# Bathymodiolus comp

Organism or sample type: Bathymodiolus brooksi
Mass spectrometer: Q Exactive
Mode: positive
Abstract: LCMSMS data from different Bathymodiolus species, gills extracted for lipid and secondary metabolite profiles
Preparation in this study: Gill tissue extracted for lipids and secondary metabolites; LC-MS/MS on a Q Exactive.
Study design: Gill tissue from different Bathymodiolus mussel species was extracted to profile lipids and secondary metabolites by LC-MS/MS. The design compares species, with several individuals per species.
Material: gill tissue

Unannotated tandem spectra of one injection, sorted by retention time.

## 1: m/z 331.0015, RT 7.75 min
faint: 302.8668; 258.8770; 176.9890
moderate: 270.2698; 268.2633; 98.9846
intense: 269.2666

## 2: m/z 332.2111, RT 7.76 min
faint: 303.8672; 286.8544; 271.2728; 259.8778; 201.0431; 176.9889
moderate: 304.8645; 269.2667; 268.2633; 260.8746; 228.0666; 210.0562
intense: 332.2126; 270.2698; 98.9846

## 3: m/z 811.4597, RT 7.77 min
faint: 581.2515; 528.2069; 481.0039; 75.0217
moderate: 679.4162; 559.2495
intense: 811.4592

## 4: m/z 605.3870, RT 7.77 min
faint: 463.3124; 320.7083; 301.9187; 276.7655; 121.1611; 115.9978
intense: 605.3869

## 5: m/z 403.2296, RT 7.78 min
faint: 345.1873; 331.2092; 313.1975; 266.8953; 252.8795; 222.7420; 207.0741; 183.1934; 168.8092; 162.1286; 128.0777; 100.9958; 70.0657; 53.0303; 52.0699
intense: 403.2293

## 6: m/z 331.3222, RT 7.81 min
faint: 302.8667; 284.8570; 258.8770; 210.0563; 176.9891
moderate: 270.2697; 268.2633
intense: 269.2667; 98.9846

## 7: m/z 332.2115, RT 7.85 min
faint: 303.8672; 286.8540; 271.2727; 259.8793; 176.9895; 100.9888
moderate: 304.8647; 269.2668; 268.2635; 260.8751; 228.0667; 210.0563
intense: 332.2126; 270.2699; 98.9846

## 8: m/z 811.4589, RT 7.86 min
faint: 653.8555; 560.2554; 521.4430; 491.2646; 428.3669; 417.1159
moderate: 679.4187; 559.2513
intense: 811.4594

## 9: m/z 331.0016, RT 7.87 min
faint: 302.8666; 258.8773; 176.9894
moderate: 270.2697; 268.2634; 98.9846
intense: 269.2667

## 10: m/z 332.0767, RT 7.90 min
faint: 304.8651; 303.8668; 286.8529; 271.2726; 260.8745; 259.8784; 176.9891; 100.9889
moderate: 269.2667; 268.2635; 228.0667; 210.0563
intense: 270.2699; 98.9846

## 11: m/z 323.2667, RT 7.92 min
faint: 298.8719; 294.8687; 269.8942; 254.8816; 251.9021; 250.8844; 250.8463; 233.8795; 228.9009; 112.0508; 98.9846
moderate: 323.2629; 300.8690; 295.8380; 256.8793; 246.9105; 232.8354; 226.0689; 101.0602; 59.0500
intense: 294.8358; 262.2142

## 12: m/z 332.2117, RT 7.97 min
faint: 303.8669; 286.8545; 271.2724; 259.8776; 176.9893
moderate: 304.8646; 269.2666; 268.2632; 260.8745; 228.0667; 210.0561
intense: 332.2123; 270.2697; 98.9845
